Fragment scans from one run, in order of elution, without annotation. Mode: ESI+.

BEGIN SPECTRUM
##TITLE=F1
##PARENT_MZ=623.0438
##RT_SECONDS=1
|mass|rel. int.|
|:---|:---|
|540.006|100|
|477.989|38|
|558.017|36|
|475.994|21|
|455.987|20|
|393.970|18|
|415.970|16|
|413.977|13|
|541.010|12|
|331.954|8|
|289.943|6|
|351.961|6|
|457.982|6|
|478.988|5|
END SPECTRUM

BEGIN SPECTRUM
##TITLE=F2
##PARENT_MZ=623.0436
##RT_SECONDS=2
|mass|rel. int.|
|:---|:---|
|540.005|100|
|477.989|40|
|558.017|33|
|393.970|22|
|475.995|18|
|455.987|16|
|413.977|14|
|415.973|14|
|541.007|11|
|331.954|10|
|457.984|6|
|351.959|6|
|289.944|5|
|353.954|5|
END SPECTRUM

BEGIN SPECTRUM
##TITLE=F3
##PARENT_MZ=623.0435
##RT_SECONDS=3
|mass|rel. int.|
|:---|:---|
|540.006|100|
|477.989|37|
|558.015|35|
|475.993|25|
|393.969|17|
|455.986|16|
|541.011|12|
|415.971|11|
|413.975|10|
|351.959|8|
|457.984|7|
|331.957|7|
END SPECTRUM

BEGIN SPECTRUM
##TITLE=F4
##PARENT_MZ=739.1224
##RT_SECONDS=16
|mass|rel. int.|
|:---|:---|
|118.086|100|
|622.028|26|
|101.060|14|
|100.075|10|
|119.089|7|
|623.030|4|
|114.066|4|
|102.063|3|
END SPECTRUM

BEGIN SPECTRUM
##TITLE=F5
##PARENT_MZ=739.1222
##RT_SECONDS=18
|mass|rel. int.|
|:---|:---|
|118.086|100|
|622.033|31|
|101.059|26|
|100.074|8|
|119.088|6|
|623.037|4|
END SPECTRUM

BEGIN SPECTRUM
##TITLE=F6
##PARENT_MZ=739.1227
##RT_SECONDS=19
|mass|rel. int.|
|:---|:---|
|118.086|100|
|622.029|36|
|101.059|26|
|100.075|14|
|119.090|7|
|623.040|4|
END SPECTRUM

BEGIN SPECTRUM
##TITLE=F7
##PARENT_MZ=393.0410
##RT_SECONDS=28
|mass|rel. int.|
|:---|:---|
|156.980|100|
|174.991|49|
|138.970|20|
|193.001|17|
|275.006|11|
|110.975|6|
|157.985|5|
|128.985|5|
|256.996|3|
|175.994|3|
|293.017|2|
|158.982|2|
END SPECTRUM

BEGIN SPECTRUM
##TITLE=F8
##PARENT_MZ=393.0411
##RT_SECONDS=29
|mass|rel. int.|
|:---|:---|
|156.980|100|
|174.991|51|
|193.002|17|
|275.008|15|
|138.970|14|
|110.974|8|
|256.995|4|
|128.985|4|
|175.994|3|
|157.983|3|
|293.017|2|
END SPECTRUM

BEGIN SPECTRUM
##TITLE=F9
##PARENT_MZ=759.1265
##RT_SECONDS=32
|mass|rel. int.|
|:---|:---|
|622.029|100|
|121.064|39|
|138.091|19|
|623.030|15|
|122.068|3|
|624.033|2|
END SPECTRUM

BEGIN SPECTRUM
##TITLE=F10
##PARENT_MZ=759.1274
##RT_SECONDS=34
|mass|rel. int.|
|:---|:---|
|622.029|100|
|121.064|38|
|138.091|21|
|623.032|14|
|122.067|3|
|624.037|2|
|139.094|2|
END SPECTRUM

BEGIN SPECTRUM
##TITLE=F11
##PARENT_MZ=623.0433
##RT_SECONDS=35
|mass|rel. int.|
|:---|:---|
|540.005|100|
|558.017|30|
|477.989|29|
|475.993|22|
|455.988|18|
|393.972|16|
|415.973|14|
|413.976|10|
|541.009|10|
|331.954|8|
|351.960|6|
|457.984|5|
|559.021|4|
END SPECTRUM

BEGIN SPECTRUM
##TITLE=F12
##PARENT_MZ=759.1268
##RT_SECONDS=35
|mass|rel. int.|
|:---|:---|
|622.029|100|
|121.064|44|
|138.090|23|
|623.034|17|
|122.068|4|
|624.029|2|
END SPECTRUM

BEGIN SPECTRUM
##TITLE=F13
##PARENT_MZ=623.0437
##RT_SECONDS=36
|mass|rel. int.|
|:---|:---|
|540.006|100|
|477.990|33|
|558.015|30|
|475.994|20|
|393.970|17|
|455.987|16|
|415.974|12|
|541.010|11|
|413.975|9|
|331.952|8|
|351.961|6|
|353.954|5|
|457.983|5|
|559.018|5|
END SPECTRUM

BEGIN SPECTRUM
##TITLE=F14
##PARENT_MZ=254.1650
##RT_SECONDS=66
|mass|rel. int.|
|:---|:---|
|195.112|100|
|167.117|43|
|125.070|25|
|98.060|16|
|70.065|15|
|196.113|11|
|154.072|5|
|122.099|5|
|150.092|4|
|123.099|4|
|165.877|4|
|155.094|4|
|198.927|4|
END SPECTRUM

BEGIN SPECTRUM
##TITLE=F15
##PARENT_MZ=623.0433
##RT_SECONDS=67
|mass|rel. int.|
|:---|:---|
|540.006|100|
|477.988|35|
|558.017|32|
|475.992|19|
|393.972|19|
|455.987|17|
|415.973|12|
|541.010|11|
|413.975|10|
|331.955|8|
|457.980|6|
|289.944|5|
|351.960|5|
|559.023|5|
END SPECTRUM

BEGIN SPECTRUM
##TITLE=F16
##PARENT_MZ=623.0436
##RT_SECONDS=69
|mass|rel. int.|
|:---|:---|
|540.005|100|
|477.990|36|
|558.016|34|
|475.992|22|
|455.987|20|
|393.970|19|
|415.971|15|
|413.976|10|
|541.006|9|
|331.953|8|
|351.957|6|
|457.982|5|
|478.986|5|
END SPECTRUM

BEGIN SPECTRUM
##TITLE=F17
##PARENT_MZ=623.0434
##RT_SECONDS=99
|mass|rel. int.|
|:---|:---|
|540.006|100|
|477.990|41|
|558.017|34|
|475.994|18|
|393.970|17|
|455.986|16|
|541.007|12|
|415.972|11|
|413.978|10|
|331.953|8|
|351.958|7|
|457.983|6|
|416.964|6|
|478.986|5|
END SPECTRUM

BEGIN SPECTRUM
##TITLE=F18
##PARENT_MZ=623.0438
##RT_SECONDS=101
|mass|rel. int.|
|:---|:---|
|540.006|100|
|477.989|40|
|558.016|37|
|475.993|21|
|455.987|19|
|393.971|17|
|415.972|12|
|541.008|12|
|413.978|10|
|331.953|9|
|351.959|6|
|457.983|6|
|289.944|5|
|478.996|4|
END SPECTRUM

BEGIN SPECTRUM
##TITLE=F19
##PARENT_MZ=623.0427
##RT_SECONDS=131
|mass|rel. int.|
|:---|:---|
|540.006|100|
|477.989|37|
|558.017|32|
|455.986|19|
|475.995|15|
|393.970|14|
|541.008|13|
|413.975|11|
|415.973|10|
|331.952|9|
|351.960|6|
|289.944|5|
|457.980|4|
|478.981|4|
END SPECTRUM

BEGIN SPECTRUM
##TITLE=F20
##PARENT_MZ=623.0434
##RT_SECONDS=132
|mass|rel. int.|
|:---|:---|
|540.007|100|
|477.990|38|
|558.016|24|
|393.972|19|
|475.992|17|
|455.988|17|
|413.977|12|
|415.971|11|
|541.010|8|
|331.952|8|
|351.962|7|
|289.945|5|
|353.957|5|
|457.985|5|
END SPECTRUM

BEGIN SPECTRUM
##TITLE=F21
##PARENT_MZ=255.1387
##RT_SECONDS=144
|mass|rel. int.|
|:---|:---|
|148.112|100|
|120.080|26|
|84.080|24|
|133.087|21|
|132.081|16|
|175.122|16|
|94.065|13|
|149.116|12|
|119.075|11|
|163.124|9|
|117.056|9|
|146.093|8|
|82.063|6|
|174.111|5|
END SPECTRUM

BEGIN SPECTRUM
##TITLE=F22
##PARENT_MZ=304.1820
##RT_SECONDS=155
|mass|rel. int.|
|:---|:---|
|245.129|100|
|217.132|82|
|98.060|60|
|120.081|50|
|200.106|38|
|91.055|37|
|175.088|27|
|130.064|15|
|172.113|13|
|218.135|13|
|70.066|11|
|99.068|9|
|119.072|9|
|216.151|7|
END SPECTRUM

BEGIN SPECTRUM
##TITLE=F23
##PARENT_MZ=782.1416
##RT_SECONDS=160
|mass|rel. int.|
|:---|:---|
|144.081|100|
|161.107|34|
|622.029|19|
|145.085|8|
|157.082|5|
|162.110|4|
|623.031|3|
|439.052|2|
|644.018|2|
END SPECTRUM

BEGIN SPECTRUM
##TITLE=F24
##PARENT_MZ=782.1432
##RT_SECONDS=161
|mass|rel. int.|
|:---|:---|
|144.080|100|
|161.107|25|
|622.026|22|
|145.085|11|
|162.109|6|
END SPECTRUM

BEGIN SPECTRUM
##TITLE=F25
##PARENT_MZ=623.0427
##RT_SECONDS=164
|mass|rel. int.|
|:---|:---|
|540.006|100|
|477.991|36|
|558.017|33|
|455.987|19|
|393.971|17|
|475.994|17|
|415.973|14|
|413.974|11|
|541.010|10|
|331.954|9|
|351.961|8|
|289.942|5|
|457.984|5|
|353.957|4|
END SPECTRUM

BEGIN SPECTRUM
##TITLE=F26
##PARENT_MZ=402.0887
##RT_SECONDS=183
|mass|rel. int.|
|:---|:---|
|147.043|100|
|279.046|21|
|124.039|20|
|119.049|19|
|148.049|10|
|91.053|7|
|166.047|5|
|115.958|3|
|120.054|3|
|86.095|3|
|135.048|3|
|262.154|3|
|280.051|3|
|288.948|3|
END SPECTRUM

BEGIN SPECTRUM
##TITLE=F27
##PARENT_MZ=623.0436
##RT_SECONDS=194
|mass|rel. int.|
|:---|:---|
|540.005|100|
|558.019|33|
|477.990|32|
|475.992|17|
|393.971|15|
|415.976|13|
|455.988|12|
|541.009|11|
|413.977|11|
|331.956|8|
|457.987|6|
|351.960|6|
|289.944|5|
|353.954|5|
END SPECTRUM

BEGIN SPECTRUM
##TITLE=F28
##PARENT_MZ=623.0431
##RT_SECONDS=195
|mass|rel. int.|
|:---|:---|
|540.006|100|
|477.989|34|
|558.016|33|
|455.988|20|
|475.994|17|
|393.971|16|
|541.003|11|
|413.978|10|
|415.974|9|
|351.959|8|
|331.952|6|
|457.980|5|
|353.953|5|
|478.982|5|
END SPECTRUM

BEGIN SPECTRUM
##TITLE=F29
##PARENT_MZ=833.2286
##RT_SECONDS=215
|mass|rel. int.|
|:---|:---|
|207.064|100|
|369.117|61|
|303.052|35|
|351.107|28|
|208.066|21|
|370.118|19|
|127.038|8|
|333.095|8|
|291.087|7|
|225.078|7|
|247.077|5|
END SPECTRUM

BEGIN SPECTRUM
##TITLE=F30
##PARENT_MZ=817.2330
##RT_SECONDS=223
|mass|rel. int.|
|:---|:---|
|207.065|100|
|369.119|39|
|287.054|26|
|351.106|22|
|370.116|11|
|208.067|10|
|352.106|7|
|127.038|7|
|288.053|4|
|291.088|4|
|371.126|3|
|175.040|3|
|225.078|3|
|643.999|2|
END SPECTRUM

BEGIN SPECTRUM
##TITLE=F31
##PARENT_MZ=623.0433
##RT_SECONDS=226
|mass|rel. int.|
|:---|:---|
|540.006|100|
|477.990|34|
|558.017|33|
|393.970|21|
|475.994|19|
|455.987|19|
|415.972|13|
|413.975|11|
|541.006|9|
|351.958|8|
|457.982|7|
|331.953|6|
|289.942|6|
|478.985|5|
END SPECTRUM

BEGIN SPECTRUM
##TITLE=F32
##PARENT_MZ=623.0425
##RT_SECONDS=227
|mass|rel. int.|
|:---|:---|
|540.005|100|
|477.990|36|
|558.016|35|
|475.994|20|
|393.970|14|
|413.977|13|
|455.989|13|
|415.972|11|
|541.007|11|
|331.952|9|
|351.960|7|
|289.942|5|
|269.937|5|
|478.992|5|
END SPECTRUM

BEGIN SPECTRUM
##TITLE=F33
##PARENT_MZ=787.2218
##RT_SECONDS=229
|mass|rel. int.|
|:---|:---|
|177.053|100|
|339.107|57|
|287.055|34|
|321.095|23|
|340.108|16|
|178.058|12|
|127.038|7|
|195.064|6|
|322.104|5|
|145.027|4|
|288.060|4|
|645.038|4|
END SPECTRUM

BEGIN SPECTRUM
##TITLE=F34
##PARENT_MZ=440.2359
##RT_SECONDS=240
|mass|rel. int.|
|:---|:---|
|318.167|100|
|319.173|13|
|428.133|12|
|139.005|6|
|410.124|5|
|192.065|5|
|154.054|5|
|238.961|4|
|176.135|4|
END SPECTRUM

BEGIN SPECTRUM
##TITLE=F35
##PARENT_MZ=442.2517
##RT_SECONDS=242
|mass|rel. int.|
|:---|:---|
|318.169|100|
|428.131|63|
|319.171|17|
|339.091|12|
|269.085|9|
|267.058|9|
|410.121|9|
|154.051|6|
|349.071|6|
|293.083|6|
|182.043|6|
|183.053|5|
END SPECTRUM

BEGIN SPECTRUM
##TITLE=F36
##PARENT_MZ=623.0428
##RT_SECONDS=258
|mass|rel. int.|
|:---|:---|
|540.005|100|
|477.989|36|
|558.016|36|
|455.988|21|
|475.993|20|
|393.970|15|
|413.975|14|
|415.969|11|
|541.005|9|
|331.950|9|
|457.988|7|
|289.943|7|
|351.958|6|
END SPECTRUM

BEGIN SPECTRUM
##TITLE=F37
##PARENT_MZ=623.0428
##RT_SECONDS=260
|mass|rel. int.|
|:---|:---|
|540.006|100|
|477.988|45|
|558.015|39|
|455.989|19|
|393.970|19|
|475.992|17|
|541.008|15|
|415.972|15|
|413.976|10|
|351.960|9|
|331.953|8|
|457.982|7|
|478.990|6|
|289.945|6|
END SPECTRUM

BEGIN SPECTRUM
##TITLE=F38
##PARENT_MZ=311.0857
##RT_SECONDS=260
|mass|rel. int.|
|:---|:---|
|156.076|100|
|108.044|66|
|92.049|45|
|156.011|24|
|154.059|16|
|173.058|13|
|245.100|9|
|157.078|8|
|141.053|8|
|127.050|7|
|155.068|6|
|109.048|6|
|230.080|6|
|125.058|6|
END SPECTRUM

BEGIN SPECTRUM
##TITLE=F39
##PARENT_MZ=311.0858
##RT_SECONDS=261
|mass|rel. int.|
|:---|:---|
|156.076|100|
|108.043|64|
|92.049|43|
|156.011|17|
|154.061|15|
|173.058|13|
|141.052|10|
|245.103|7|
|127.050|7|
|218.023|6|
|157.079|6|
|93.051|5|
|155.066|4|
|109.048|4|
END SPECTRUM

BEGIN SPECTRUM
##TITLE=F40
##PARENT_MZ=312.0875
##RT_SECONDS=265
|mass|rel. int.|
|:---|:---|
|156.076|100|
|156.010|59|
|108.044|40|
|157.082|22|
|218.021|22|
|245.102|16|
|92.049|13|
|155.068|11|
|173.055|10|
|219.022|6|
|137.055|6|
|230.080|6|
END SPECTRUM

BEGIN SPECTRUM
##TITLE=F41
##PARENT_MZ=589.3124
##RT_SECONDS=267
|mass|rel. int.|
|:---|:---|
|343.165|100|
|344.168|23|
|465.224|6|
|464.218|6|
|466.231|4|
|467.239|3|
|345.173|3|
END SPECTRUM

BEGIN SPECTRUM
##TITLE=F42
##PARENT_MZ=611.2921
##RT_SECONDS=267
|mass|rel. int.|
|:---|:---|
|365.148|100|
|366.151|26|
|321.153|14|
|489.218|9|
|325.142|8|
|124.074|8|
|367.157|7|
|277.156|7|
|325.005|7|
|490.236|6|
|323.159|6|
|288.925|6|
|491.229|6|
END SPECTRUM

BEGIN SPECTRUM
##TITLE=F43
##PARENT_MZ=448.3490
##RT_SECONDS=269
|mass|rel. int.|
|:---|:---|
|430.331|100|
|128.070|27|
|431.333|24|
|255.209|5|
|161.133|5|
|140.104|5|
|432.345|4|
|100.076|4|
|430.273|3|
|273.223|3|
|412.316|3|
|413.325|3|
|156.098|3|
|153.052|2|
END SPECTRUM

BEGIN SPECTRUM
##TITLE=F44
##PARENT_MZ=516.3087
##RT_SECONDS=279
|mass|rel. int.|
|:---|:---|
|462.267|100|
|337.252|73|
|126.021|38|
|208.064|34|
|463.275|31|
|227.141|26|
|338.253|18|
|319.238|17|
|209.132|15|
|213.164|15|
|229.155|14|
|241.195|11|
|225.161|9|
|368.186|9|
END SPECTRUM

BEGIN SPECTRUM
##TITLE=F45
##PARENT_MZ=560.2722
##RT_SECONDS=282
|mass|rel. int.|
|:---|:---|
|524.238|100|
|557.231|78|
|558.238|71|
|506.220|54|
END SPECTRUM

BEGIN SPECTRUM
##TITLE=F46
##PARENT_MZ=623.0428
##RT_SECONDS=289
|mass|rel. int.|
|:---|:---|
|540.007|100|
|477.989|33|
|558.017|29|
|475.993|20|
|455.986|19|
|393.970|18|
|413.978|13|
|541.007|13|
|415.973|12|
|331.953|9|
|457.982|6|
|351.958|6|
|289.943|5|
|353.955|5|
END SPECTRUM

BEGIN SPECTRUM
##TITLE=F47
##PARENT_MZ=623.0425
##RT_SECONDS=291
|mass|rel. int.|
|:---|:---|
|540.006|100|
|477.988|37|
|558.017|28|
|455.986|21|
|393.972|18|
|475.994|17|
|415.973|16|
|541.012|14|
|413.975|11|
|331.955|8|
|351.961|6|
|478.993|6|
|457.984|5|
END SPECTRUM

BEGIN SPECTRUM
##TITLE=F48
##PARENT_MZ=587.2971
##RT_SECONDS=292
|mass|rel. int.|
|:---|:---|
|465.223|100|
|464.216|90|
|348.204|28|
|392.198|23|
|466.223|21|
|299.139|19|
|421.235|18|
|405.198|17|
|406.208|16|
|422.244|13|
|447.217|11|
|404.194|9|
|393.207|9|
|462.205|9|
END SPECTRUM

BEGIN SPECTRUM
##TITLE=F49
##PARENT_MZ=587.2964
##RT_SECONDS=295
|mass|rel. int.|
|:---|:---|
|462.201|100|
|463.209|88|
|464.217|55|
|360.207|25|
|404.195|22|
|390.180|21|
|346.190|19|
|344.177|16|
|419.216|15|
|465.225|13|
|403.195|7|
|391.180|6|
|421.245|6|
|406.213|6|
END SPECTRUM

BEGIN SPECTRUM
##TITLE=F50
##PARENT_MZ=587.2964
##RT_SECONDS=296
|mass|rel. int.|
|:---|:---|
|463.207|100|
|462.204|98|
|464.214|66|
|404.196|37|
|419.222|24|
|346.191|23|
|360.210|21|
|390.180|19|
|465.225|17|
|403.187|15|
|297.127|12|
|361.217|10|
|391.184|9|
|466.234|9|
END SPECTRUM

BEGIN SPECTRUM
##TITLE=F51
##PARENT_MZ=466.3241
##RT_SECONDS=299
|mass|rel. int.|
|:---|:---|
|412.283|100|
|337.252|90|
|319.242|58|
|227.142|46|
|213.163|40|
|413.288|35|
|209.132|35|
|338.255|30|
|199.148|27|
|158.081|26|
|227.177|21|
|159.116|20|
|211.148|18|
|185.132|16|
END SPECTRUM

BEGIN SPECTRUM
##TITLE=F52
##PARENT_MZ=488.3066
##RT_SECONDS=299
|mass|rel. int.|
|:---|:---|
|470.291|100|
|413.265|70|
|486.283|25|
|471.291|22|
|414.268|17|
|412.286|9|
|319.241|7|
|213.163|7|
|227.180|6|
|107.085|6|
|411.246|6|
|209.138|6|
|320.243|6|
|472.286|5|
END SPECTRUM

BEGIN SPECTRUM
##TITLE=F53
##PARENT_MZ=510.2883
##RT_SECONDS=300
|mass|rel. int.|
|:---|:---|
|456.246|100|
|474.261|66|
|508.254|48|
|121.103|21|
|457.252|21|
|473.239|21|
|412.281|19|
|454.232|19|
|475.265|18|
|472.247|18|
|508.350|17|
|237.100|17|
|390.189|15|
|360.149|15|
END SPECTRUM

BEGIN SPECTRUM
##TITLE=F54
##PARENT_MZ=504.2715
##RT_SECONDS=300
|mass|rel. int.|
|:---|:---|
|504.264|100|
|486.252|25|
|468.242|8|
|487.253|4|
|450.236|4|
|488.258|3|
|123.080|3|
|458.261|2|
|451.235|2|
|502.243|2|
END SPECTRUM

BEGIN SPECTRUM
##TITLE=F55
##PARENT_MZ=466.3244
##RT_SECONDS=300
|mass|rel. int.|
|:---|:---|
|337.252|100|
|412.284|77|
|319.241|72|
|209.132|69|
|227.142|51|
|213.163|50|
|199.148|43|
|158.081|39|
|159.116|31|
|338.257|29|
|211.148|29|
|227.179|28|
|413.288|26|
|76.039|24|
END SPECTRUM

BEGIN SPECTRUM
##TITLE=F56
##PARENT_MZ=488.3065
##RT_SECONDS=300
|mass|rel. int.|
|:---|:---|
|413.266|100|
|470.289|88|
|471.290|31|
|414.270|24|
|486.254|12|
|412.280|12|
|337.246|11|
|319.242|11|
|227.143|8|
|227.181|5|
|175.146|5|
|237.166|5|
|472.293|5|
|339.260|4|
END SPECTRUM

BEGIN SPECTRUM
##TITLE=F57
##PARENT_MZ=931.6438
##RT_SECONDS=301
|mass|rel. int.|
|:---|:---|
|430.295|100|
|466.316|99|
|412.285|86|
|448.304|59|
|431.299|38|
|467.321|26|
|413.288|21|
|449.307|14|
|337.251|12|
|931.630|8|
|432.300|7|
|468.323|5|
|488.295|5|
|450.308|4|
END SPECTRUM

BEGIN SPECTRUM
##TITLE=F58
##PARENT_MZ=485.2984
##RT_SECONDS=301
|mass|rel. int.|
|:---|:---|
|412.285|100|
|430.294|31|
|337.252|28|
|413.288|27|
|470.283|10|
|338.260|10|
|448.313|8|
|466.318|8|
|209.081|7|
|467.315|6|
|431.296|6|
|158.083|5|
|319.238|5|
|253.142|5|
END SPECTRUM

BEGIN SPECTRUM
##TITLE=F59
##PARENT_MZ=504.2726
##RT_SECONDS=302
|mass|rel. int.|
|:---|:---|
|486.253|100|
|468.241|33|
|230.947|24|
|487.251|22|
|333.137|22|
|333.176|22|
END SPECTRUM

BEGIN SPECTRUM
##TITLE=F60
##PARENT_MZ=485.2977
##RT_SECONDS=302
|mass|rel. int.|
|:---|:---|
|412.287|100|
|430.292|52|
|413.262|24|
|337.253|17|
|470.285|13|
|184.072|13|
|449.314|11|
|431.306|10|
|448.299|9|
|158.086|9|
|137.057|8|
|319.236|7|
|295.157|7|
END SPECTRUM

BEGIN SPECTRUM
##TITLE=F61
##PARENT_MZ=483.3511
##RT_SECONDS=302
|mass|rel. int.|
|:---|:---|
|413.284|100|
|412.288|98|
|337.253|76|
|470.286|48|
|171.118|35|
|145.101|35|
|137.095|31|
|223.095|30|
|185.133|27|
|254.108|26|
|184.077|26|
|189.128|24|
|393.229|24|
END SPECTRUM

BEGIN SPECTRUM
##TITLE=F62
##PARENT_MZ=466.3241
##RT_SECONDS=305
|mass|rel. int.|
|:---|:---|
|337.250|100|
|412.285|73|
|319.242|61|
|209.132|59|
|227.142|47|
|338.257|47|
|213.163|44|
|199.149|37|
|223.148|34|
|145.102|34|
|159.117|32|
|147.116|31|
|126.021|29|
|211.146|29|
END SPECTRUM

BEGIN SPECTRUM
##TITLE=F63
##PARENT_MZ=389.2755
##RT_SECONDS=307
|mass|rel. int.|
|:---|:---|
|353.246|100|
|335.238|99|
|157.100|66|
|145.101|52|
|119.086|51|
|105.069|49|
|197.132|44|
|133.100|43|
|199.148|41|
|183.117|38|
|227.142|38|
|235.147|37|
|185.131|37|
|209.132|36|
END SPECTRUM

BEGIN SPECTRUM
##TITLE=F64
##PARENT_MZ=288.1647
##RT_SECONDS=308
|mass|rel. int.|
|:---|:---|
|203.069|100|
|137.058|78|
|115.053|68|
|160.051|49|
|143.049|44|
|171.044|27|
|188.047|25|
|161.061|19|
|204.073|17|
|144.054|15|
|132.056|13|
|112.076|11|
|175.074|9|
|155.059|9|
END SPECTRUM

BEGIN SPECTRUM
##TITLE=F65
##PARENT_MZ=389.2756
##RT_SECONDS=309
|mass|rel. int.|
|:---|:---|
|353.246|100|
|143.085|85|
|335.237|84|
|157.101|71|
|133.101|69|
|227.142|67|
|209.133|57|
|183.118|56|
|159.115|51|
|145.101|50|
|197.133|47|
|199.146|46|
|211.146|41|
|175.110|40|
END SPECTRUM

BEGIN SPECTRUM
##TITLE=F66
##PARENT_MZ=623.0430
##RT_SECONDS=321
|mass|rel. int.|
|:---|:---|
|540.007|100|
|558.018|30|
|477.989|30|
|475.994|24|
|393.970|22|
|455.987|18|
|413.976|10|
|541.011|10|
|415.974|10|
|457.986|9|
|351.961|8|
|331.954|7|
|289.939|5|
|478.985|4|
END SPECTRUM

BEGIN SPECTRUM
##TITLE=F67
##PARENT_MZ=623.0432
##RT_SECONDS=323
|mass|rel. int.|
|:---|:---|
|540.005|100|
|477.990|36|
|558.018|34|
|393.972|20|
|455.987|20|
|475.994|16|
|415.973|14|
|331.953|10|
|413.978|10|
|541.005|8|
|351.961|8|
|289.944|6|
|395.962|6|
|457.982|5|
END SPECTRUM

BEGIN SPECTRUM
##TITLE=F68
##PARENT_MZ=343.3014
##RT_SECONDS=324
|mass|rel. int.|
|:---|:---|
|240.232|100|
|109.099|14|
|95.084|13|
|241.236|11|
|183.178|9|
|71.084|6|
END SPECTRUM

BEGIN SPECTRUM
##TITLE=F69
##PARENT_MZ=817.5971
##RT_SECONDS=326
|mass|rel. int.|
|:---|:---|
|355.263|100|
|373.273|91|
|356.267|27|
|374.277|25|
|375.278|4|
|391.283|4|
|337.253|4|
|357.269|3|
|371.257|3|
END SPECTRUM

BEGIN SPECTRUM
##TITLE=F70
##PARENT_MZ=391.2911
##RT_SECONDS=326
|mass|rel. int.|
|:---|:---|
|355.263|100|
|213.163|50|
|105.070|29|
|147.117|28|
|159.116|28|
|356.266|27|
|133.100|26|
|145.100|25|
|161.132|24|
|119.085|22|
|157.101|20|
|199.147|19|
|185.132|18|
|261.184|17|
END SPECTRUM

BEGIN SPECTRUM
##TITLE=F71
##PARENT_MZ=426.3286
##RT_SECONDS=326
|mass|rel. int.|
|:---|:---|
|355.262|100|
|356.266|25|
|393.211|17|
|411.222|15|
|213.163|8|
|245.153|7|
|145.100|7|
|159.116|7|
|199.149|6|
|133.100|5|
|147.116|5|
|227.182|5|
|337.251|5|
|319.242|5|
END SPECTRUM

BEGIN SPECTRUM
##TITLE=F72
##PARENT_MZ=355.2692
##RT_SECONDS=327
|mass|rel. int.|
|:---|:---|
|119.086|100|
|145.101|80|
|159.116|74|
|107.085|65|
|147.117|64|
|105.069|63|
|133.100|62|
|239.178|49|
|185.132|47|
|157.101|44|
|95.085|42|
|199.148|41|
|213.163|41|
|171.116|35|
END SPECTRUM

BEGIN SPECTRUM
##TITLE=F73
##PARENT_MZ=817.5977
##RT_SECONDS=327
|mass|rel. int.|
|:---|:---|
|355.263|100|
|373.274|93|
|374.277|27|
|356.266|24|
|337.252|4|
|391.284|4|
|375.280|4|
|357.269|4|
|371.258|2|
END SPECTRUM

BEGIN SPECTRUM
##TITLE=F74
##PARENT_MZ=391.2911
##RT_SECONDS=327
|mass|rel. int.|
|:---|:---|
|355.264|100|
|213.163|63|
|145.100|32|
|159.116|30|
|147.116|29|
|133.100|28|
|107.085|26|
|119.085|26|
|95.084|24|
|161.130|24|
|171.116|21|
|199.147|21|
|157.101|19|
|356.266|18|
END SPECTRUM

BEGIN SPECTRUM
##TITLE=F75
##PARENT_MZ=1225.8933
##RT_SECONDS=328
|mass|rel. int.|
|:---|:---|
|817.583|100|
|818.586|58|
|373.274|49|
|819.588|18|
|799.573|15|
|355.261|13|
|374.277|13|
|800.578|8|
|391.285|6|
|781.561|4|
|392.294|3|
|820.588|3|
|356.268|3|
|801.577|2|
END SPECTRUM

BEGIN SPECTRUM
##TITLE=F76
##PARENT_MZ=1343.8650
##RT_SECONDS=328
|mass|rel. int.|
|:---|:---|
|839.564|100|
|840.570|52|
|841.570|14|
|842.574|4|
|431.275|3|
END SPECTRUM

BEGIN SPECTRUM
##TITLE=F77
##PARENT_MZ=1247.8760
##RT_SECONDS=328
|mass|rel. int.|
|:---|:---|
|839.565|100|
|840.570|53|
|431.277|36|
|841.569|16|
|432.281|9|
|818.587|9|
|426.319|6|
|817.581|6|
|427.323|6|
|819.599|5|
|835.614|4|
|842.566|4|
|429.262|4|
|373.275|3|
END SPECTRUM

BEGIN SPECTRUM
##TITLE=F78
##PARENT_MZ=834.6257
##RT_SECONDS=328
|mass|rel. int.|
|:---|:---|
|431.277|100|
|373.274|32|
|355.264|22|
|426.320|19|
|432.282|12|
|374.276|10|
|429.262|8|
|356.264|6|
|427.321|4|
|391.284|4|
|449.290|2|
END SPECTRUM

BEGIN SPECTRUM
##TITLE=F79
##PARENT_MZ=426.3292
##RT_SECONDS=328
|mass|rel. int.|
|:---|:---|
|355.263|100|
|356.266|28|
|393.211|17|
|411.222|16|
|337.250|10|
|227.182|10|
|213.166|9|
|199.148|8|
|245.153|8|
|259.170|7|
|145.100|7|
|147.117|7|
|185.130|7|
|412.224|7|
END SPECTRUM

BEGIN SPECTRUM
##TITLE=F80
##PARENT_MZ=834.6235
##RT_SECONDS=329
|mass|rel. int.|
|:---|:---|
|431.277|100|
|373.272|23|
|355.264|13|
|426.321|12|
|432.281|8|
|429.263|7|
|356.263|4|
|427.326|4|
|374.278|4|
|391.284|3|
|817.582|2|
|449.284|2|
END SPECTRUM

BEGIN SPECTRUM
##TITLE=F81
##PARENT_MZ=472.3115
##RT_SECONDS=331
|mass|rel. int.|
|:---|:---|
|454.289|100|
|431.280|62|
|455.296|60|
|432.283|23|
|397.273|21|
|355.267|20|
|161.132|16|
|181.076|16|
|470.252|15|
|105.071|14|
|173.134|13|
|452.252|13|
|469.300|12|
|357.262|12|
END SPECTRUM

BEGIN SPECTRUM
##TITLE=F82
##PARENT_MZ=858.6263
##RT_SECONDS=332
|mass|rel. int.|
|:---|:---|
|414.300|100|
|432.309|76|
|415.303|28|
|450.318|18|
|433.312|12|
|451.324|7|
|434.321|6|
|494.288|6|
|175.143|5|
|416.315|5|
|414.256|4|
|472.290|4|
|856.524|3|
END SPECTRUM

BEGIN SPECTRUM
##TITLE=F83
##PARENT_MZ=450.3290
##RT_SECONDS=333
|mass|rel. int.|
|:---|:---|
|414.299|100|
|339.267|82|
|321.258|62|
|201.163|58|
|215.179|43|
|161.133|40|
|158.080|36|
|147.116|35|
|149.132|34|
|121.101|33|
|415.305|33|
|175.148|30|
|177.128|27|
|133.101|25|
END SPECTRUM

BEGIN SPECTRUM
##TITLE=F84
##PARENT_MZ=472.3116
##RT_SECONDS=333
|mass|rel. int.|
|:---|:---|
|454.291|100|
|397.274|26|
|98.022|25|
|139.003|18|
|431.275|18|
|135.117|18|
|455.294|15|
|436.287|14|
|428.314|14|
|415.289|12|
|158.079|12|
|79.054|11|
|398.283|11|
|470.276|11|
END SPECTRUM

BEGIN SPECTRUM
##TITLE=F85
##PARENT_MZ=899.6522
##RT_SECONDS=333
|mass|rel. int.|
|:---|:---|
|414.301|100|
|432.309|57|
|494.281|42|
|415.306|32|
|433.321|19|
|450.320|18|
|495.294|8|
|897.568|7|
|339.266|7|
|472.122|6|
|451.307|5|
END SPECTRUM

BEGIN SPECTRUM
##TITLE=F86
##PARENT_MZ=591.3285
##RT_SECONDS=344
|mass|rel. int.|
|:---|:---|
|180.102|100|
|301.152|42|
|303.170|40|
|344.168|19|
|468.245|15|
|343.165|15|
|181.103|13|
|304.174|11|
|124.074|7|
|197.078|5|
|122.063|5|
|337.254|5|
|139.008|4|
|541.338|4|
END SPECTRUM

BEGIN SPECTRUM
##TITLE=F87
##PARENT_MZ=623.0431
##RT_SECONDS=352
|mass|rel. int.|
|:---|:---|
|540.005|100|
|477.990|32|
|558.015|30|
|475.994|20|
|455.987|17|
|393.970|15|
|413.977|13|
|415.973|10|
|331.953|10|
|541.009|9|
|351.957|6|
|457.985|6|
|478.987|5|
|291.940|4|
END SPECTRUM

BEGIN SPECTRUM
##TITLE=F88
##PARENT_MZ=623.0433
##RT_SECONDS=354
|mass|rel. int.|
|:---|:---|
|540.005|100|
|477.989|36|
|558.017|29|
|393.971|19|
|475.992|17|
|455.986|15|
|541.005|15|
|413.974|12|
|415.973|10|
|331.949|7|
|351.958|6|
|457.983|6|
|478.988|4|
END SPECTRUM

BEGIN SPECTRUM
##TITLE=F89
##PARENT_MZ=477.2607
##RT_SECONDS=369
|mass|rel. int.|
|:---|:---|
|431.247|100|
|449.257|91|
|395.226|30|
|413.236|24|
|432.251|23|
|450.260|17|
|467.269|14|
|414.240|10|
|396.237|6|
|123.045|5|
|416.292|5|
|435.236|4|
|451.264|4|
|197.081|4|
END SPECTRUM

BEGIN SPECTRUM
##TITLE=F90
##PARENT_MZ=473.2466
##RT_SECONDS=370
|mass|rel. int.|
|:---|:---|
|431.246|100|
|449.258|66|
|413.237|41|
|395.227|27|
|80.948|25|
|432.250|21|
|414.244|13|
|467.268|11|
|450.257|10|
|82.945|6|
|177.091|6|
|383.204|5|
|437.266|5|
|415.278|5|
END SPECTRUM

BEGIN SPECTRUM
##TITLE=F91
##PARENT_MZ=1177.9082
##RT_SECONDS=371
|mass|rel. int.|
|:---|:---|
|357.279|100|
|375.289|40|
|358.282|21|
|785.592|19|
|786.599|11|
|376.294|9|
|393.298|8|
|787.598|4|
|749.576|3|
|359.279|2|
|750.578|2|
|339.262|2|
END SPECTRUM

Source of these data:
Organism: Homo sapiens
Acquired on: maXis
Study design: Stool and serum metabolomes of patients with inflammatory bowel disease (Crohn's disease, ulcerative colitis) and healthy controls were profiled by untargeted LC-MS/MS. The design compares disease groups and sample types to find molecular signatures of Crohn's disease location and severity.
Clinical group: Crohn's disease
Material: feces
Project: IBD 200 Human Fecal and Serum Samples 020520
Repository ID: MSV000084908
